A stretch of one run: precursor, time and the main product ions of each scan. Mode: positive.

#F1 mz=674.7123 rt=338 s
	111.0403 / 48
	131.0708 / 51
	133.0854 / 147
	144.0766 / 121
	146.0896 / 85
	166.0881 / 150
	177.1112 / 195
	188.1017 / 87
	191.7676 / 49
	221.1356 / 74
	222.1402 / 67
	349.1841 / 70
	391.1931 / 44
	393.2129 / 48
	645.3396 / 46
	672.7043 / 253
	673.0411 / 206
	674.7101 / 1000

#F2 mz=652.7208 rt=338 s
	102.0658 / 438
	124.0801 / 520
	133.0859 / 1000
	134.0867 / 156
	137.0593 / 147
	144.0754 / 239
	155.0988 / 261
	166.0880 / 228
	177.1127 / 411
	178.1175 / 192
	188.1018 / 168
	196.0866 / 98
	210.1156 / 124
	221.1395 / 211
	263.1449 / 114
	602.0386 / 113
	622.0331 / 122
	631.0176 / 138

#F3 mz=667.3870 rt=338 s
	102.0653 / 209
	124.0795 / 328
	131.0552 / 185
	133.0854 / 1000
	134.0865 / 184
	144.0744 / 320
	146.0947 / 183
	155.0986 / 138
	166.0886 / 455
	177.1115 / 587
	178.1102 / 122
	188.1024 / 373
	199.1235 / 169
	210.1181 / 164
	221.1372 / 261
	393.2065 / 113
	622.0240 / 200
	645.3527 / 226

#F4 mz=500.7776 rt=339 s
	102.0674 / 534
	124.0799 / 494
	133.0856 / 1000
	144.0778 / 480
	146.0925 / 330
	152.0562 / 213
	155.0967 / 201
	166.0888 / 386
	174.0684 / 376
	177.1102 / 675
	189.0430 / 223
	196.0832 / 247
	218.0943 / 231
	251.0815 / 240
	277.0975 / 194
	437.2373 / 188
	499.2636 / 251
	500.7749 / 496

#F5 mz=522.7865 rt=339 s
	133.0845 / 1000
	139.0313 / 188
	144.0753 / 441
	145.0171 / 177
	146.0913 / 242
	161.0431 / 164
	166.0880 / 362
	174.0709 / 293
	177.1117 / 516
	189.0417 / 171
	196.0833 / 262
	221.1351 / 177
	233.0648 / 224
	277.0966 / 163
	349.1762 / 165
	481.2652 / 174
	521.2814 / 490
	522.7824 / 897

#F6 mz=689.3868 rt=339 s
	102.0675 / 80
	117.0901 / 61
	124.0808 / 83
	133.0851 / 472
	144.0742 / 198
	146.0919 / 84
	155.1002 / 76
	157.0895 / 68
	166.0877 / 157
	168.1031 / 115
	177.1127 / 161
	188.1010 / 236
	210.1115 / 69
	221.1384 / 93
	265.1721 / 70
	687.3856 / 145
	687.7100 / 121
	689.3820 / 1000

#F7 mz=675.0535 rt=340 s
	102.0666 / 145
	110.0706 / 58
	124.0788 / 72
	133.0852 / 235
	144.0752 / 150
	146.0920 / 61
	166.0902 / 97
	168.1052 / 57
	177.1114 / 256
	188.1021 / 90
	210.1140 / 100
	221.1303 / 55
	232.1276 / 94
	254.1446 / 61
	672.7045 / 117
	673.0339 / 210
	673.3792 / 70
	675.0436 / 1000

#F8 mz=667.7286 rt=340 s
	102.0679 / 351
	120.0776 / 162
	124.0806 / 146
	133.0850 / 1000
	144.0763 / 448
	155.0990 / 153
	166.0889 / 342
	168.1069 / 199
	177.0890 / 133
	177.1118 / 553
	188.1007 / 220
	210.1178 / 213
	232.1306 / 125
	277.0984 / 136
	493.2768 / 143
	516.2719 / 121
	622.0230 / 362
	645.6910 / 130

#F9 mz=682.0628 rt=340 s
	102.0679 / 309
	110.0686 / 182
	124.0811 / 408
	133.0853 / 1000
	134.0885 / 136
	144.0761 / 360
	146.0923 / 180
	155.0980 / 245
	166.0896 / 238
	177.1111 / 674
	188.1030 / 171
	199.0949 / 157
	205.0670 / 127
	221.1369 / 265
	383.1895 / 124
	622.0273 / 374
	623.0395 / 159
	660.0255 / 247

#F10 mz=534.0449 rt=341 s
	102.0675 / 203
	124.0801 / 217
	133.0852 / 633
	138.0315 / 262
	139.0346 / 219
	144.0772 / 507
	166.0879 / 350
	174.0719 / 404
	177.1104 / 688
	188.1002 / 306
	189.0416 / 222
	218.0954 / 207
	233.0677 / 226
	240.1096 / 276
	525.2894 / 209
	532.2890 / 367
	532.5391 / 532
	534.0419 / 1000

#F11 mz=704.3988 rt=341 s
	102.0683 / 84
	124.0792 / 85
	129.1002 / 53
	133.0846 / 254
	144.0758 / 201
	146.0880 / 59
	166.0884 / 73
	177.1135 / 180
	188.1025 / 110
	197.1328 / 53
	221.1351 / 62
	265.1617 / 64
	613.3317 / 57
	644.0065 / 128
	702.0515 / 186
	702.3869 / 280
	702.7327 / 129
	704.3953 / 1000

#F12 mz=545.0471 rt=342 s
	133.0853 / 424
	137.0624 / 125
	139.0304 / 161
	144.0746 / 240
	148.0348 / 123
	160.0464 / 115
	166.0899 / 279
	177.1089 / 246
	189.0452 / 124
	196.0839 / 204
	218.0995 / 117
	221.1390 / 127
	233.0674 / 351
	277.0959 / 125
	284.1322 / 135
	543.2931 / 490
	543.5418 / 359
	545.0486 / 1000

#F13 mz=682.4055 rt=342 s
	102.0664 / 253
	124.0795 / 401
	131.0592 / 213
	133.0842 / 1000
	134.0916 / 343
	144.0744 / 435
	146.0933 / 278
	166.0870 / 217
	168.1074 / 333
	177.1102 / 477
	188.1034 / 227
	210.1163 / 349
	221.1364 / 377
	397.2464 / 194
	441.2376 / 217
	622.0308 / 875
	623.0317 / 180
	648.3810 / 208

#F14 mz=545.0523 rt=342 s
	102.0673 / 218
	124.0795 / 235
	133.0852 / 765
	139.0312 / 213
	144.0759 / 914
	166.0895 / 344
	174.0730 / 486
	177.1107 / 571
	196.0830 / 225
	199.0953 / 235
	221.1380 / 206
	233.0677 / 253
	251.0802 / 345
	393.2115 / 213
	525.2848 / 258
	543.2933 / 508
	543.5458 / 291
	545.0459 / 1000

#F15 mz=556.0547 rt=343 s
	133.0848 / 331
	140.0314 / 107
	144.0756 / 257
	152.0554 / 125
	166.0897 / 230
	174.0721 / 168
	177.1123 / 161
	188.0983 / 126
	232.1273 / 100
	233.0651 / 132
	254.1482 / 110
	262.1231 / 94
	277.0964 / 116
	543.8004 / 121
	554.2341 / 89
	554.2997 / 454
	554.5504 / 399
	556.0552 / 1000

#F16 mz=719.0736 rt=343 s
	102.0684 / 110
	133.0849 / 427
	133.1109 / 79
	144.0767 / 224
	146.0934 / 148
	155.0977 / 86
	166.0870 / 114
	168.1062 / 88
	177.1122 / 197
	188.1042 / 135
	190.1265 / 76
	210.1154 / 86
	243.1473 / 65
	525.2837 / 84
	716.7216 / 132
	717.0699 / 165
	717.4037 / 64
	719.0643 / 1000

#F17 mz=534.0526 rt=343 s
	102.0661 / 732
	124.0807 / 247
	133.0850 / 1000
	144.0755 / 377
	146.0923 / 181
	152.0571 / 149
	166.0861 / 288
	174.0741 / 167
	177.1100 / 396
	188.0993 / 175
	210.1132 / 161
	221.1377 / 161
	233.0720 / 242
	271.1332 / 158
	481.2596 / 157
	525.2897 / 172
	532.2819 / 168
	532.5350 / 319

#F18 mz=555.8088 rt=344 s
	102.0659 / 203
	124.0786 / 167
	133.0843 / 1000
	144.0766 / 555
	146.0919 / 169
	161.0461 / 168
	166.0893 / 410
	174.0718 / 227
	177.1098 / 731
	188.1008 / 358
	189.0424 / 204
	196.0828 / 332
	210.1138 / 180
	221.1359 / 203
	232.1277 / 174
	233.0689 / 249
	554.2969 / 387
	555.8041 / 774

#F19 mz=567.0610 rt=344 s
	133.0852 / 91
	137.0569 / 55
	144.0749 / 201
	161.0444 / 61
	166.0870 / 98
	174.0727 / 57
	177.1114 / 153
	188.1024 / 129
	189.0439 / 60
	221.1406 / 89
	232.1299 / 54
	233.0681 / 88
	254.1390 / 69
	277.0966 / 71
	481.2556 / 78
	565.3037 / 395
	565.5573 / 242
	567.0605 / 1000

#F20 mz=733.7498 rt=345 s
	110.0715 / 68
	133.0845 / 147
	144.0744 / 211
	146.0912 / 87
	155.0965 / 70
	166.0866 / 187
	177.1105 / 197
	199.0941 / 102
	210.1127 / 189
	221.1341 / 62
	361.2050 / 62
	479.2286 / 58
	639.3477 / 94
	644.0115 / 70
	731.4039 / 306
	731.7423 / 124
	732.0653 / 107
	733.7408 / 1000

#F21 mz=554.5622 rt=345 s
	102.0670 / 331
	124.0799 / 287
	131.0596 / 189
	133.0851 / 1000
	144.0754 / 479
	146.0922 / 258
	152.0591 / 153
	166.0876 / 342
	168.1022 / 137
	177.1117 / 617
	189.0404 / 130
	196.0877 / 130
	221.1383 / 196
	233.0718 / 146
	251.0794 / 141
	277.0904 / 165
	375.2039 / 125
	554.5545 / 276

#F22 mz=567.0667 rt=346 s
	124.0799 / 362
	133.0852 / 983
	139.0346 / 262
	144.0758 / 844
	146.0904 / 345
	152.0597 / 239
	155.0965 / 321
	166.0881 / 639
	174.0710 / 336
	177.1112 / 764
	188.1008 / 319
	189.0399 / 253
	196.0869 / 237
	221.1386 / 306
	481.2631 / 239
	565.3091 / 368
	565.5563 / 497
	567.0635 / 1000

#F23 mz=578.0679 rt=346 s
	133.0862 / 359
	144.0753 / 335
	146.0945 / 91
	166.0895 / 193
	168.1073 / 92
	177.1120 / 198
	188.1020 / 127
	210.1155 / 104
	218.0968 / 98
	221.1389 / 122
	240.1108 / 92
	251.0793 / 99
	277.0946 / 112
	481.2584 / 87
	575.5688 / 99
	576.3135 / 410
	576.5676 / 478
	578.0703 / 1000

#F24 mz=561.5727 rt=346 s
	102.0669 / 476
	124.0796 / 431
	131.0614 / 266
	133.0858 / 1000
	144.0743 / 729
	146.0926 / 363
	166.0898 / 315
	177.1104 / 692
	188.1006 / 271
	196.0837 / 164
	205.0788 / 156
	210.1139 / 255
	221.1364 / 273
	233.0686 / 210
	251.0804 / 152
	435.2087 / 152
	437.2389 / 263
	481.2545 / 214

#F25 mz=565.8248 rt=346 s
	102.0669 / 559
	124.0800 / 496
	133.0849 / 1000
	144.0757 / 477
	146.0908 / 215
	152.0563 / 120
	155.0993 / 251
	166.0878 / 367
	174.0723 / 118
	177.1111 / 671
	178.1173 / 180
	188.1008 / 277
	210.1143 / 244
	218.0963 / 131
	221.1371 / 170
	233.0684 / 148
	243.1178 / 118
	525.2833 / 143

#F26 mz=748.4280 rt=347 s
	124.0795 / 77
	129.1006 / 79
	133.0849 / 194
	144.0769 / 55
	146.0932 / 83
	166.0878 / 79
	177.1122 / 62
	179.1188 / 67
	232.1334 / 63
	257.7693 / 54
	383.1842 / 53
	557.1335 / 55
	705.9763 / 73
	746.0791 / 130
	746.4175 / 163
	746.7535 / 64
	746.7693 / 97
	748.4194 / 1000

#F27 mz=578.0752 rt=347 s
	102.0670 / 248
	124.0810 / 526
	133.0857 / 695
	144.0766 / 369
	146.0937 / 265
	166.0882 / 415
	174.0715 / 176
	177.1131 / 465
	188.1008 / 156
	210.1165 / 248
	218.0968 / 132
	221.1350 / 230
	232.1301 / 159
	393.2108 / 197
	481.2622 / 144
	576.3149 / 374
	576.5652 / 196
	578.0677 / 1000

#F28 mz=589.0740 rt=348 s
	102.0665 / 114
	131.0596 / 112
	133.0844 / 345
	144.0753 / 598
	146.0947 / 117
	152.0599 / 105
	166.0899 / 228
	174.0716 / 122
	177.1103 / 351
	188.1033 / 134
	195.0603 / 125
	210.1153 / 159
	221.1371 / 165
	233.0698 / 204
	254.1397 / 170
	587.3181 / 433
	587.5706 / 252
	589.0740 / 1000

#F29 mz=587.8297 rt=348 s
	102.0668 / 259
	111.0416 / 196
	124.0799 / 359
	131.0575 / 364
	133.0849 / 953
	144.0758 / 946
	152.0637 / 208
	155.0976 / 267
	166.0888 / 688
	177.1104 / 1000
	188.1029 / 306
	190.1196 / 204
	210.1145 / 345
	218.0973 / 292
	221.1355 / 297
	233.0683 / 239
	435.2170 / 203
	569.3170 / 323

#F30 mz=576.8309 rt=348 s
	102.0661 / 348
	124.0792 / 507
	133.0860 / 1000
	139.0333 / 135
	144.0757 / 303
	146.0906 / 186
	155.0965 / 165
	166.0897 / 381
	168.1067 / 167
	177.1108 / 625
	178.1153 / 102
	188.1025 / 277
	199.0945 / 116
	210.1141 / 110
	218.0955 / 115
	221.1382 / 146
	277.0962 / 166
	481.2584 / 134

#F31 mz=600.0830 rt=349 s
	124.0788 / 112
	133.0874 / 393
	144.0757 / 337
	152.0598 / 92
	166.0889 / 283
	174.0712 / 164
	177.1114 / 339
	188.1024 / 331
	196.0852 / 101
	210.1146 / 97
	221.1392 / 180
	233.0679 / 174
	525.2827 / 119
	569.3102 / 101
	571.0464 / 100
	598.3233 / 353
	598.5762 / 336
	600.0801 / 1000

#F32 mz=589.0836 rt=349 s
	102.0673 / 630
	124.0801 / 211
	133.0858 / 1000
	144.0762 / 252
	146.0926 / 251
	155.0987 / 178
	166.0885 / 270
	168.1056 / 128
	174.0725 / 154
	177.1104 / 514
	188.1008 / 138
	221.1372 / 102
	233.0678 / 108
	277.0956 / 143
	569.3135 / 93
	587.3171 / 157
	587.5669 / 207
	589.0749 / 679

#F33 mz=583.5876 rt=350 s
	102.0682 / 436
	124.0791 / 349
	131.0655 / 157
	133.0847 / 1000
	144.0762 / 581
	146.0948 / 273
	155.0982 / 144
	163.0284 / 179
	166.0885 / 351
	177.1119 / 576
	178.1123 / 155
	188.1032 / 198
	218.0988 / 145
	232.1238 / 204
	375.2081 / 145
	405.2047 / 158
	437.2366 / 150
	525.2775 / 143

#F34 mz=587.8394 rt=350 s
	102.0667 / 481
	111.0759 / 132
	124.0789 / 331
	133.0854 / 1000
	144.0769 / 334
	146.0929 / 320
	155.0987 / 188
	166.0864 / 252
	175.0986 / 125
	177.1113 / 459
	178.1142 / 132
	196.0816 / 109
	210.1140 / 112
	221.1390 / 159
	232.1263 / 105
	254.1419 / 100
	277.0965 / 139
	435.2147 / 129

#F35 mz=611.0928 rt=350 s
	102.0668 / 176
	124.0810 / 188
	133.0847 / 351
	144.0752 / 298
	146.0922 / 106
	152.0564 / 102
	166.0892 / 296
	174.0720 / 103
	177.1110 / 285
	188.1009 / 140
	189.0423 / 99
	210.1127 / 215
	221.1372 / 152
	233.0681 / 173
	481.2629 / 101
	609.3361 / 199
	609.5878 / 253
	611.0872 / 1000

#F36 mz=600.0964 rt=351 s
	102.0666 / 427
	124.0792 / 327
	131.0595 / 97
	133.0854 / 1000
	144.0760 / 311
	146.0922 / 218
	155.0971 / 118
	166.0884 / 204
	177.1114 / 583
	188.1021 / 171
	218.0996 / 90
	221.1375 / 101
	233.0644 / 80
	243.1219 / 89
	463.2470 / 111
	525.2815 / 104
	598.3297 / 171
	598.5762 / 140

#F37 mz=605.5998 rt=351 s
	102.0678 / 487
	124.0802 / 452
	131.0596 / 171
	133.0857 / 1000
	144.0768 / 604
	146.0934 / 454
	152.0585 / 197
	155.0975 / 187
	166.0876 / 618
	168.1064 / 175
	174.0686 / 173
	177.1107 / 973
	178.1104 / 201
	188.1022 / 502
	210.1133 / 261
	218.0980 / 218
	221.1353 / 402
	233.0719 / 185

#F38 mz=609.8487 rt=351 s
	102.0664 / 403
	124.0801 / 355
	133.0851 / 1000
	134.0874 / 130
	144.0754 / 465
	146.0924 / 228
	152.0589 / 119
	155.0979 / 143
	166.0881 / 260
	168.1054 / 165
	177.1110 / 740
	178.1149 / 128
	188.0993 / 196
	210.1120 / 123
	221.1387 / 162
	232.1280 / 110
	233.0691 / 112
	375.2061 / 103

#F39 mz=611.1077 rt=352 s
	102.0671 / 440
	124.0807 / 363
	133.0851 / 1000
	134.0882 / 75
	137.0622 / 69
	144.0755 / 315
	146.0918 / 294
	155.0984 / 149
	166.0883 / 226
	168.1050 / 92
	175.0940 / 110
	177.1106 / 604
	188.1001 / 101
	210.1141 / 120
	221.1342 / 115
	233.0661 / 90
	609.3331 / 176
	609.5839 / 105

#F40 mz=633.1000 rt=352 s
	124.0792 / 54
	133.0855 / 280
	144.0753 / 237
	146.0941 / 52
	166.0882 / 209
	168.1080 / 64
	174.0713 / 60
	175.0863 / 60
	177.1113 / 122
	188.1018 / 169
	196.0841 / 61
	210.1151 / 97
	221.1397 / 61
	232.1281 / 57
	525.2862 / 61
	631.3497 / 209
	631.5929 / 217
	633.1000 / 1000

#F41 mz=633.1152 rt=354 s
	102.0662 / 442
	124.0787 / 388
	131.0674 / 106
	133.0858 / 1000
	134.0886 / 130
	144.0763 / 250
	146.0917 / 481
	152.0556 / 108
	155.0967 / 192
	166.0875 / 205
	177.1113 / 730
	188.1007 / 206
	196.0830 / 147
	199.1253 / 79
	210.1152 / 197
	221.1373 / 145
	631.3463 / 104
	631.5984 / 164

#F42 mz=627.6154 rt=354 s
	102.0673 / 264
	111.0419 / 116
	124.0805 / 336
	133.0857 / 1000
	144.0759 / 501
	146.0937 / 142
	155.0989 / 216
	166.0886 / 524
	168.1060 / 186
	174.0702 / 141
	177.1113 / 815
	188.1011 / 327
	210.1157 / 136
	221.1377 / 260
	243.1177 / 123
	331.1711 / 114
	437.2301 / 116
	613.3383 / 158

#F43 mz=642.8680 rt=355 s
	102.0672 / 336
	124.0803 / 360
	131.0617 / 160
	133.0852 / 1000
	134.0891 / 90
	144.0757 / 479
	146.0920 / 179
	155.0971 / 236
	166.0896 / 273
	168.1066 / 100
	175.0938 / 113
	177.1116 / 613
	188.1008 / 219
	196.0846 / 93
	210.1140 / 106
	221.1374 / 245
	232.1259 / 99
	419.2162 / 103

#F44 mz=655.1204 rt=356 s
	102.0667 / 255
	124.0798 / 332
	133.0851 / 901
	134.0883 / 95
	144.0754 / 412
	146.0937 / 190
	155.0973 / 121
	166.0887 / 302
	168.1036 / 92
	177.1115 / 698
	178.1138 / 102
	188.1018 / 191
	196.0858 / 127
	210.1143 / 145
	221.1368 / 194
	653.3541 / 146
	653.6138 / 150
	655.1131 / 1000

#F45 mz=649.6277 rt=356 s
	102.0667 / 264
	124.0793 / 267
	131.0616 / 102
	133.0855 / 1000
	144.0753 / 478
	146.0923 / 219
	155.0984 / 158
	166.0884 / 546
	168.1052 / 119
	174.0706 / 114
	177.1113 / 713
	188.1014 / 272
	210.1135 / 182
	221.1370 / 230
	232.1287 / 130
	254.1406 / 111
	349.1774 / 102
	481.2591 / 104

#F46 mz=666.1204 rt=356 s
	102.0665 / 97
	124.0789 / 116
	131.0585 / 58
	133.0855 / 264
	144.0755 / 275
	146.0927 / 82
	155.0979 / 54
	166.0885 / 257
	174.0693 / 59
	177.1109 / 300
	188.1013 / 182
	210.1120 / 79
	221.1366 / 115
	232.1279 / 88
	657.3690 / 45
	664.3681 / 165
	664.6193 / 239
	666.1202 / 1000

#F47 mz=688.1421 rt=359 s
	102.0666 / 311
	124.0801 / 368
	131.0668 / 95
	133.0851 / 1000
	144.0757 / 292
	146.0921 / 279
	155.0984 / 174
	166.0880 / 298
	177.1118 / 632
	178.1152 / 85
	188.1020 / 154
	210.1161 / 91
	221.1370 / 189
	232.1272 / 89
	254.1404 / 86
	686.3804 / 146
	686.6273 / 156
	688.1339 / 890

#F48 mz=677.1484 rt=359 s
	102.0670 / 477
	124.0798 / 290
	131.0673 / 69
	133.0856 / 1000
	134.0875 / 97
	144.0754 / 312
	146.0919 / 316
	155.0983 / 195
	166.0888 / 267
	168.1044 / 117
	175.0935 / 107
	177.1115 / 675
	178.1163 / 74
	188.1005 / 113
	210.1142 / 89
	221.1366 / 159
	232.1283 / 125
	675.6192 / 144

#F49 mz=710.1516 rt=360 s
	102.0676 / 89
	124.0799 / 81
	133.0856 / 398
	144.0759 / 303
	146.0922 / 143
	155.0979 / 87
	166.0885 / 253
	168.1053 / 48
	177.1108 / 323
	178.1153 / 53
	188.1017 / 140
	210.1149 / 95
	221.1387 / 67
	232.1290 / 99
	254.1389 / 62
	708.3923 / 122
	708.6416 / 116
	710.1464 / 1000

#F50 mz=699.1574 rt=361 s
	102.0671 / 331
	124.0802 / 349
	133.0854 / 1000
	134.0892 / 76
	144.0755 / 333
	146.0930 / 325
	155.0984 / 195
	166.0884 / 266
	168.1045 / 115
	177.1108 / 611
	178.1124 / 85
	188.1021 / 192
	210.1137 / 72
	221.1364 / 173
	232.1284 / 76
	393.2079 / 67
	697.3868 / 76
	697.6348 / 102

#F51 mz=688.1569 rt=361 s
	102.0671 / 432
	117.0918 / 92
	124.0804 / 408
	133.0854 / 1000
	144.0763 / 271
	146.0933 / 480
	155.0977 / 305
	166.0884 / 329
	168.1051 / 135
	174.0721 / 100
	175.0925 / 88
	177.1110 / 695
	178.1134 / 127
	188.1037 / 177
	210.1140 / 188
	221.1384 / 128
	686.3755 / 157
	686.6263 / 214

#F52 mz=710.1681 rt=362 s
	102.0666 / 286
	117.0909 / 85
	124.0803 / 321
	131.0570 / 79
	133.0853 / 1000
	144.0763 / 269
	146.0927 / 301
	155.0974 / 178
	166.0889 / 217
	168.1044 / 129
	177.1111 / 676
	178.1138 / 105
	188.1005 / 221
	199.1217 / 78
	210.1162 / 82
	221.1364 / 210
	232.1260 / 81
	708.6446 / 118

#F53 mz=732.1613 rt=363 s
	102.0676 / 229
	124.0803 / 295
	133.0854 / 875
	144.0762 / 366
	146.0925 / 234
	155.0971 / 196
	166.0885 / 310
	168.1064 / 71
	175.0915 / 78
	177.1113 / 540
	188.1021 / 186
	196.0861 / 75
	210.1149 / 111
	221.1365 / 164
	232.1280 / 77
	730.4037 / 102
	730.6562 / 185
	732.1618 / 1000

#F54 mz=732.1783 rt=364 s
	102.0666 / 355
	124.0796 / 405
	131.0701 / 81
	133.0851 / 1000
	144.0760 / 283
	146.0924 / 294
	155.0970 / 222
	166.0888 / 197
	175.0932 / 116
	177.1113 / 613
	188.1019 / 148
	190.1172 / 83
	199.1232 / 88
	210.1156 / 109
	221.1385 / 159
	232.1280 / 83
	730.4081 / 135
	730.6545 / 244

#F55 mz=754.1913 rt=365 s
	102.0671 / 329
	117.0909 / 78
	124.0796 / 433
	133.0855 / 1000
	144.0760 / 274
	146.0922 / 284
	155.0978 / 176
	166.0887 / 259
	168.1062 / 89
	175.0938 / 90
	177.1110 / 737
	188.1024 / 199
	210.1159 / 88
	221.1373 / 143
	232.1280 / 83
	265.1649 / 77
	752.4147 / 102
	752.6712 / 161

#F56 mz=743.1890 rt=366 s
	102.0667 / 303
	124.0798 / 467
	133.0858 / 1000
	144.0763 / 227
	146.0924 / 298
	155.0979 / 227
	166.0895 / 189
	168.1057 / 175
	175.0936 / 127
	177.1115 / 637
	178.1144 / 99
	188.1005 / 236
	199.1237 / 85
	221.1364 / 136
	232.1258 / 138
	265.1603 / 96
	741.4116 / 88
	741.6618 / 155

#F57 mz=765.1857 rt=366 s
	102.0674 / 338
	117.0910 / 92
	124.0799 / 381
	133.0853 / 1000
	144.0754 / 220
	146.0929 / 281
	155.0979 / 186
	166.0886 / 256
	168.1050 / 110
	175.0918 / 117
	177.1112 / 609
	188.1013 / 154
	210.1135 / 102
	221.1370 / 167
	232.1275 / 96
	763.4293 / 129
	763.6760 / 164
	765.1796 / 562

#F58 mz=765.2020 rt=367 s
	102.0671 / 309
	117.0900 / 96
	124.0799 / 296
	133.0856 / 1000
	144.0764 / 266
	146.0929 / 314
	155.0978 / 230
	166.0892 / 122
	168.1067 / 100
	177.1115 / 598
	188.1028 / 145
	190.1195 / 74
	199.1237 / 88
	210.1142 / 111
	221.1376 / 233
	265.1649 / 70
	763.4241 / 83
	763.6755 / 149

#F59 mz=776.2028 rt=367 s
	102.0670 / 359
	117.0911 / 120
	124.0800 / 305
	131.0644 / 61
	133.0856 / 1000
	144.0753 / 259
	146.0927 / 276
	155.0976 / 203
	166.0894 / 252
	168.1053 / 101
	175.0931 / 74
	177.1115 / 671
	188.1017 / 170
	199.1237 / 64
	210.1154 / 84
	221.1374 / 238
	774.4358 / 98
	774.6811 / 152

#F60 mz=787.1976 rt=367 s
	102.0671 / 386
	117.0906 / 86
	124.0800 / 378
	133.0856 / 1000
	134.0904 / 87
	144.0759 / 319
	146.0930 / 349
	155.0983 / 117
	166.0885 / 223
	175.0929 / 98
	177.1115 / 715
	188.1017 / 222
	199.1233 / 112
	210.1154 / 84
	221.1364 / 147
	232.1281 / 113
	785.6899 / 135
	787.1937 / 583

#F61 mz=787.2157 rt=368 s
	102.0668 / 360
	124.0799 / 375
	133.0859 / 1000
	134.0881 / 106
	144.0759 / 252
	146.0929 / 306
	155.0981 / 265
	166.0882 / 244
	168.1062 / 148
	175.0946 / 103
	177.1110 / 779
	188.1022 / 142
	199.1222 / 87
	210.1142 / 101
	221.1368 / 201
	232.1281 / 81
	785.4380 / 115
	785.6915 / 108

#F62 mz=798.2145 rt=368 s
	102.0669 / 329
	117.0908 / 80
	124.0796 / 317
	133.0856 / 1000
	144.0757 / 204
	146.0930 / 256
	155.0971 / 207
	166.0885 / 227
	168.1046 / 140
	175.0952 / 84
	177.1118 / 675
	178.1134 / 75
	188.1012 / 116
	199.1226 / 66
	210.1139 / 108
	221.1370 / 163
	796.4443 / 71
	796.6937 / 139

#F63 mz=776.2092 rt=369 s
	102.0663 / 376
	124.0806 / 334
	133.0854 / 1000
	144.0757 / 200
	146.0930 / 272
	155.0986 / 204
	166.0887 / 224
	168.1045 / 140
	177.1116 / 766
	178.1147 / 67
	188.1025 / 143
	190.1194 / 91
	199.1229 / 130
	221.1370 / 181
	232.1284 / 96
	254.1402 / 72
	774.4334 / 78
	774.6857 / 162

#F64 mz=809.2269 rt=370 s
	102.0671 / 335
	113.0599 / 73
	117.0908 / 69
	124.0797 / 392
	133.0853 / 1000
	144.0757 / 191
	146.0922 / 330
	155.0977 / 240
	166.0882 / 243
	168.1046 / 131
	175.0930 / 86
	177.1111 / 728
	178.1127 / 66
	188.1010 / 141
	190.1183 / 68
	210.1148 / 115
	221.1365 / 199
	807.6946 / 125

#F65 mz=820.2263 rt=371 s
	102.0665 / 354
	124.0797 / 361
	131.0675 / 94
	133.0852 / 1000
	134.0883 / 89
	144.0751 / 228
	146.0924 / 292
	155.0973 / 226
	166.0885 / 184
	168.1060 / 145
	175.0916 / 109
	177.1109 / 860
	178.1139 / 91
	188.1024 / 141
	199.1255 / 89
	210.1137 / 102
	221.1372 / 210
	818.7079 / 154

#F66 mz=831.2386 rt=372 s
	102.0667 / 258
	124.0792 / 369
	131.0674 / 74
	133.0855 / 1000
	134.0889 / 69
	144.0759 / 298
	146.0930 / 301
	155.0969 / 253
	166.0883 / 214
	168.1048 / 167
	175.0911 / 80
	177.1107 / 698
	188.1008 / 114
	190.1186 / 77
	199.1228 / 114
	210.1138 / 85
	221.1365 / 204
	829.7147 / 188

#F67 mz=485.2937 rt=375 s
	102.0653 / 688
	117.0896 / 208
	124.0819 / 371
	131.0618 / 227
	133.0857 / 1000
	139.0466 / 225
	145.0197 / 210
	146.0923 / 341
	152.0591 / 292
	174.0718 / 412
	177.1102 / 411
	178.1165 / 221
	196.0844 / 247
	221.1366 / 217
	233.0711 / 312
	393.2058 / 444
	437.2249 / 237
	469.2502 / 290

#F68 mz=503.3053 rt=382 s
	102.0672 / 538
	111.0419 / 156
	124.0803 / 504
	131.0584 / 300
	133.0847 / 1000
	137.0608 / 203
	139.0486 / 227
	144.0763 / 220
	146.0918 / 236
	152.0581 / 334
	166.0886 / 175
	174.0724 / 211
	177.1113 / 554
	196.0842 / 296
	218.0979 / 190
	233.0709 / 202
	240.1108 / 250
	481.2662 / 180

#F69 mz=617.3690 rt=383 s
	102.0670 / 511
	124.0800 / 546
	133.0851 / 1000
	144.0762 / 344
	146.0928 / 270
	152.0584 / 115
	155.0984 / 130
	166.0889 / 304
	168.1048 / 107
	174.0715 / 181
	175.0905 / 104
	177.1118 / 714
	188.1014 / 184
	196.0828 / 126
	221.1367 / 182
	349.1812 / 93
	525.2798 / 87
	613.3370 / 96

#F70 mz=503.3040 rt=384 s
	102.0663 / 398
	124.0794 / 300
	131.0580 / 210
	133.0854 / 1000
	137.0599 / 258
	139.0496 / 276
	144.0758 / 336
	152.0582 / 445
	161.0618 / 197
	174.0704 / 314
	177.1114 / 502
	189.0427 / 225
	196.0836 / 323
	221.1360 / 312
	233.0676 / 234
	277.0945 / 222
	419.2278 / 185
	437.2383 / 249

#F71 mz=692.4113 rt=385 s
	102.0667 / 396
	117.0911 / 106
	124.0792 / 495
	131.0613 / 109
	133.0854 / 1000
	144.0752 / 509
	146.0930 / 337
	155.0992 / 143
	166.0880 / 360
	168.1064 / 134
	175.0902 / 106
	177.1110 / 812
	188.1024 / 202
	199.1239 / 102
	210.1137 / 229
	221.1366 / 268
	232.1279 / 175
	233.0698 / 104

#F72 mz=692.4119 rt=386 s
	102.0672 / 326
	124.0791 / 336
	131.0668 / 98
	133.0851 / 1000
	144.0757 / 376
	146.0923 / 412
	155.0976 / 119
	166.0883 / 375
	168.1053 / 106
	177.1110 / 615
	188.1012 / 312
	210.1136 / 183
	221.1374 / 143
	232.1270 / 159
	254.1395 / 92
	331.1681 / 97
	437.2332 / 106
	463.2455 / 91

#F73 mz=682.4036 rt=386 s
	102.0673 / 469
	117.0910 / 88
	124.0801 / 359
	133.0851 / 1000
	134.0876 / 104
	144.0757 / 380
	146.0926 / 247
	155.0961 / 134
	166.0890 / 328
	168.1051 / 148
	174.0728 / 93
	177.1114 / 714
	188.1013 / 260
	210.1142 / 100
	221.1373 / 227
	232.1270 / 84
	657.3651 / 85
	679.3752 / 110

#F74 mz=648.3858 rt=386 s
	102.0668 / 451
	124.0793 / 365
	133.0854 / 1000
	144.0761 / 421
	146.0916 / 303
	155.0980 / 143
	166.0881 / 346
	168.1053 / 98
	174.0714 / 93
	177.1115 / 698
	188.1011 / 290
	189.0455 / 102
	210.1140 / 211
	221.1362 / 235
	232.1276 / 147
	233.0684 / 140
	481.2542 / 107
	613.3394 / 108

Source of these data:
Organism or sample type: Homo sapiens
MS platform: maXis
Material: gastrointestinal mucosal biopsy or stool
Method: aqueous extract, maXis
Study: Human dataset
Keywords: Human, Gastrointestinal tract
